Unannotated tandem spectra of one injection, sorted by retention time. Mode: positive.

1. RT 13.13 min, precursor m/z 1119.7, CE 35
# peak_mz|intensity
957.5|57.28
1059.4|100.00

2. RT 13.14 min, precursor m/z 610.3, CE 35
# peak_mz|intensity
195.2|16.20
365.2|11.57
368.2|10.89
397.2|96.63
398.2|27.71
436.1|15.31
448.2|100.00
449.3|28.27
577.3|22.38
578.3|9.09

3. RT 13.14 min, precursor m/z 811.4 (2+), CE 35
# peak_mz|intensity
666.1|9.80
680.1|43.02
681.0|8.62
722.6|12.62
736.6|100.00
737.5|16.89
788.1|20.10
793.1|8.03
1164.6|13.04
1165.7|13.02

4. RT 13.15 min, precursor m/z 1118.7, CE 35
# peak_mz|intensity
666.3|100.00
925.9|49.85

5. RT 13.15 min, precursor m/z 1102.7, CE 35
# peak_mz|intensity
485.3|21.51
486.4|23.47
647.2|29.25
648.3|24.76
665.3|100.00
666.4|75.93
892.4|11.23
1044.5|19.86
1083.5|14.76
1084.6|32.50

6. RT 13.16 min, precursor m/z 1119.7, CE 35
# peak_mz|intensity
404.2|100.00

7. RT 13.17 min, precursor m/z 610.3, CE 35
# peak_mz|intensity
195.1|13.66
365.3|11.08
368.2|10.00
397.2|100.00
398.2|26.42
436.1|14.44
448.2|98.49
449.2|22.28
577.3|24.32
578.3|7.67

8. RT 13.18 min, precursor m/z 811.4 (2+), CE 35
# peak_mz|intensity
666.5|11.76
680.2|51.56
681.0|13.42
722.7|15.42
736.7|100.00
737.4|17.71
788.2|21.63
794.1|8.04
1164.5|11.58
1165.5|15.30

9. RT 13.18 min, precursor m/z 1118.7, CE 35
# peak_mz|intensity
501.9|33.74
833.7|23.95
836.8|100.00
863.1|32.59

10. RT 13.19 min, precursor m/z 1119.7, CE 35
# peak_mz|intensity
644.6|41.24
689.7|100.00

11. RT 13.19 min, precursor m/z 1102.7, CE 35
# peak_mz|intensity
485.3|24.37
486.3|20.10
647.3|27.76
648.4|19.68
665.3|100.00
666.3|60.21
892.3|15.19
1044.5|24.38
1083.5|17.60
1084.5|39.99

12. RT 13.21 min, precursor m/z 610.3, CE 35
# peak_mz|intensity
195.1|13.20
365.2|10.58
368.2|10.31
397.2|100.00
398.3|32.62
436.3|12.63
448.2|95.26
449.3|37.18
577.3|22.09
578.2|11.97

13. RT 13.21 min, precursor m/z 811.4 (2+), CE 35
# peak_mz|intensity
666.1|12.96
679.8|23.34
680.5|33.37
722.5|8.47
736.6|100.00
737.5|13.26
787.9|8.96
788.6|13.04
1164.6|14.83
1165.6|9.44

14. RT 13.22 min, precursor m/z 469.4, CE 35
# peak_mz|intensity
238.3|13.50
243.4|15.43
340.3|23.96
364.1|16.17
371.2|16.36
412.4|38.01
427.8|16.87
435.5|28.49
451.1|100.00
451.9|30.27

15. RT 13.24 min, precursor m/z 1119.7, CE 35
# peak_mz|intensity
746.4|100.00
1070.5|69.14

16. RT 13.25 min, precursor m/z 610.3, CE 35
# peak_mz|intensity
195.1|13.98
365.3|12.59
368.2|10.18
397.2|92.53
398.2|24.99
436.1|15.81
448.2|100.00
449.2|23.40
577.3|21.80
578.4|10.25

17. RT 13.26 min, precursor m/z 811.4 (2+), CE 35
# peak_mz|intensity
666.1|10.96
679.9|23.40
680.5|30.62
722.6|10.64
736.6|100.00
737.5|15.65
788.2|14.56
789.0|6.16
1164.6|14.89
1165.6|12.55

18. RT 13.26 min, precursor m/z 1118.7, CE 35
# peak_mz|intensity
1074.5|55.27
1086.8|100.00

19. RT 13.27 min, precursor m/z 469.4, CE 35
# peak_mz|intensity
136.0|21.52
381.2|38.33
388.3|28.93
402.9|37.89
412.3|38.09
419.3|44.90
439.3|20.81
447.1|32.86
451.1|100.00
452.5|26.46

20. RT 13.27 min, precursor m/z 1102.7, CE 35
# peak_mz|intensity
485.3|24.08
486.3|17.72
647.3|24.49
648.3|22.86
665.3|100.00
666.3|68.75
1043.5|13.39
1044.5|23.00
1083.8|17.96
1084.7|39.09

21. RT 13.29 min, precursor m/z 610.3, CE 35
# peak_mz|intensity
195.2|16.09
365.2|11.68
368.2|10.06
397.2|96.73
398.3|25.59
436.1|13.37
448.2|100.00
449.2|24.29
577.3|24.50
578.4|9.47

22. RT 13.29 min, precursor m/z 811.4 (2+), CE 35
# peak_mz|intensity
666.1|18.65
680.1|65.53
681.0|13.77
722.7|15.59
736.3|54.30
737.0|100.00
788.2|23.99
793.6|9.26
1164.6|18.88
1165.6|18.51

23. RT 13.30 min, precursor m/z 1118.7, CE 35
# peak_mz|intensity
370.2|55.42
763.8|100.00
986.2|75.20
1090.0|46.66

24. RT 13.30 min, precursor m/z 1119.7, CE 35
# peak_mz|intensity
676.1|100.00
863.0|42.33
972.2|86.08

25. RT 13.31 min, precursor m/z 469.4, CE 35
# peak_mz|intensity
249.2|25.46
336.1|41.63
340.1|26.59
405.3|24.61
411.6|22.58
412.4|38.60
449.3|23.02
451.3|100.00
452.2|22.68
455.9|27.51

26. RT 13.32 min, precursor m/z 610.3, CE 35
# peak_mz|intensity
195.1|15.28
365.3|10.76
368.2|10.78
397.3|100.00
398.2|22.47
436.1|13.13
448.3|98.00
449.3|21.75
577.3|23.56
578.3|8.00

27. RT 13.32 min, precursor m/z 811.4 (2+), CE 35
# peak_mz|intensity
666.1|13.90
679.8|20.50
680.4|42.31
722.7|10.47
736.3|40.21
737.0|100.00
788.2|20.17
793.1|6.55
1164.6|15.64
1165.6|18.60

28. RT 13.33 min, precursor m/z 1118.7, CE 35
# peak_mz|intensity
486.5|47.51
968.0|100.00

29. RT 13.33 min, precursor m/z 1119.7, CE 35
# peak_mz|intensity
972.3|100.00

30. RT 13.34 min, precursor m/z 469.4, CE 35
# peak_mz|intensity
171.3|26.03
179.2|26.95
249.1|65.53
336.2|54.98
338.0|23.08
340.3|69.97
352.8|26.44
411.8|84.81
451.1|100.00
459.8|96.88

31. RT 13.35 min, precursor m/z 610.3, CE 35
# peak_mz|intensity
195.1|13.53
365.3|11.90
368.2|15.01
397.3|100.00
398.3|25.85
436.2|12.41
448.2|96.53
449.2|23.36
577.3|23.40
578.3|10.12

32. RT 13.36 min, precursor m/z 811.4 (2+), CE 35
# peak_mz|intensity
666.2|12.77
679.8|20.39
680.5|46.78
722.7|14.05
736.3|44.90
737.0|100.00
788.2|18.91
793.7|13.98
1164.5|16.56
1165.5|19.31

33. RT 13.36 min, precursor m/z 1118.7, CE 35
# peak_mz|intensity
488.4|17.36
1070.8|20.02
1086.4|100.00

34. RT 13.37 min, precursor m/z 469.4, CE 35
# peak_mz|intensity
335.6|51.07
337.0|79.25
340.2|100.00
394.2|42.87
412.8|43.73
421.7|55.32
423.1|88.28
431.2|46.29
446.7|50.05
450.9|98.10

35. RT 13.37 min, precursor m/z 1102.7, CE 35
# peak_mz|intensity
485.4|27.17
486.4|21.78
647.4|33.81
648.4|23.39
665.2|100.00
666.3|72.66
1043.4|17.24
1044.4|17.53
1083.7|22.60
1084.7|44.80

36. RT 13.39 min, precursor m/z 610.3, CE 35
# peak_mz|intensity
195.2|14.48
365.2|11.33
368.2|9.56
397.2|96.14
398.3|25.51
436.2|16.25
448.2|100.00
449.2|24.11
577.3|24.00
578.4|8.28

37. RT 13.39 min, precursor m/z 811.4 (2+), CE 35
# peak_mz|intensity
666.1|12.90
679.8|29.64
680.5|30.96
722.7|13.09
736.6|100.00
737.4|16.76
788.1|17.92
793.2|7.78
1164.5|16.63
1165.6|10.05

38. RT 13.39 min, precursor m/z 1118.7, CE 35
# peak_mz|intensity
485.3|100.00
506.1|57.47
608.4|68.51
1100.4|34.38

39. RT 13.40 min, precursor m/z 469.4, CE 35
# peak_mz|intensity
177.5|25.85
340.2|53.81
372.8|24.11
409.1|25.73
412.9|55.71
422.7|25.73
433.2|33.72
450.8|100.00
452.1|59.77
459.9|47.39

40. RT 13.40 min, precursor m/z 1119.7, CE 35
# peak_mz|intensity
687.5|100.00
925.4|86.67
1053.6|17.26
1061.3|62.94
1075.8|90.09
1091.9|94.09

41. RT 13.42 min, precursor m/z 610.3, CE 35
# peak_mz|intensity
195.1|15.95
365.2|10.69
368.2|13.12
397.2|97.85
398.3|38.99
436.3|14.88
448.2|100.00
449.2|39.40
577.3|21.81
578.3|15.21

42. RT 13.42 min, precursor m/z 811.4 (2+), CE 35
# peak_mz|intensity
666.5|6.70
680.1|46.41
681.0|8.80
736.6|100.00
737.5|22.44
787.9|11.36
788.6|13.22
793.3|8.07
1164.5|14.67
1165.5|10.97

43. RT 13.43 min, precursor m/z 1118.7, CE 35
# peak_mz|intensity
621.2|53.32
809.4|85.99
1020.0|70.21
1052.9|60.25
1060.4|71.39
1100.9|100.00

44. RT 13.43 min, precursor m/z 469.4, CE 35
# peak_mz|intensity
276.6|19.70
308.0|20.64
340.0|85.89
365.1|13.16
366.3|36.11
394.0|61.77
438.7|15.83
442.2|14.83
449.4|46.75
451.1|100.00

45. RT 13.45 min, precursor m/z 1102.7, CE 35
# peak_mz|intensity
485.2|25.44
486.3|20.25
647.2|31.47
648.3|29.88
665.3|95.70
666.3|100.00
892.4|14.51
1044.5|27.69
1083.6|13.04
1084.6|42.85

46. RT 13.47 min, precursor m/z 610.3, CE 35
# peak_mz|intensity
195.2|15.67
236.2|7.27
365.2|11.38
368.3|11.07
397.2|96.00
398.3|24.29
436.2|12.99
448.2|100.00
449.3|22.13
577.3|21.91

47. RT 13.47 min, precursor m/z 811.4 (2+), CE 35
# peak_mz|intensity
666.4|8.84
680.1|40.04
681.0|9.33
722.6|9.31
736.6|100.00
737.5|21.06
787.8|11.10
788.5|14.61
1164.6|12.87
1165.6|12.55

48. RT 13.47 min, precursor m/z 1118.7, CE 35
# peak_mz|intensity
836.0|46.12
912.4|26.86
948.5|96.19
1021.6|9.72
1091.6|100.00

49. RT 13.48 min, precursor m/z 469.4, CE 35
# peak_mz|intensity
340.2|100.00
346.4|21.37
394.4|37.45
413.4|18.70
419.7|21.72
433.0|47.14
437.9|15.83
445.7|25.29
451.2|96.19
460.9|45.85

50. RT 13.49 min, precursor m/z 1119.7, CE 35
# peak_mz|intensity
822.4|100.00
855.2|61.08
870.3|33.84

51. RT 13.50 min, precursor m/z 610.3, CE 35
# peak_mz|intensity
195.2|16.16
236.2|9.22
365.2|11.13
397.3|100.00
398.3|30.30
436.1|14.65
448.2|95.90
449.2|30.42
577.3|23.93
578.3|12.08

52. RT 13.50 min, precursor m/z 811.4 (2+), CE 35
# peak_mz|intensity
666.1|10.80
680.1|48.00
681.1|7.54
722.7|11.95
736.7|100.00
737.5|17.05
788.2|17.68
793.2|6.19
1164.6|13.84
1165.6|10.51

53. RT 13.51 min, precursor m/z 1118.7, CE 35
# peak_mz|intensity
558.4|22.67
667.6|13.99
1037.5|87.35
1074.7|100.00

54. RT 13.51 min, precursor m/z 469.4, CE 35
# peak_mz|intensity
297.3|25.32
308.1|79.69
340.2|49.83
349.0|19.40
363.0|27.95
367.0|17.79
409.3|17.88
412.6|26.03
451.1|100.00
454.1|26.07

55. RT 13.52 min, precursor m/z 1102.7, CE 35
# peak_mz|intensity
485.4|23.23
486.3|24.72
647.3|32.25
648.3|28.34
665.3|98.10
666.3|100.00
892.6|16.08
1044.4|36.30
1083.8|18.02
1084.7|56.84

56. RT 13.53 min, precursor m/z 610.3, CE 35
# peak_mz|intensity
195.2|14.64
365.2|10.44
368.2|12.07
397.2|100.00
398.2|43.31
436.2|13.79
448.2|99.56
449.2|34.84
577.3|19.91
578.3|12.93

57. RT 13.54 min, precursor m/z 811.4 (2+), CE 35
# peak_mz|intensity
666.2|12.16
679.8|15.76
680.5|35.45
722.7|10.27
736.7|100.00
737.5|18.91
788.5|15.30
794.0|7.93
1164.6|12.51
1165.6|13.39

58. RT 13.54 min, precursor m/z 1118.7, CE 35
# peak_mz|intensity
520.3|100.00
665.3|89.11
875.9|20.13
1020.6|19.51
1091.4|28.88

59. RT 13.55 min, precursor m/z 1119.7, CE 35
# peak_mz|intensity
537.0|41.87
777.1|40.48
781.7|100.00
1061.7|38.33

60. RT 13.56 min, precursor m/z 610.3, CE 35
# peak_mz|intensity
195.1|13.95
365.2|10.91
368.2|8.67
397.2|91.26
398.2|24.85
436.1|12.48
448.3|100.00
449.3|23.17
577.3|21.96
578.3|7.70

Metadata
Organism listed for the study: Brassica oleracea var. capitata
Instrument: LTQ-FT (Thermo Fisher Scientific)
Run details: tissue: leaf; cultivar: YR Seisyun; organism: Brassica oleracea var. capitata
Title: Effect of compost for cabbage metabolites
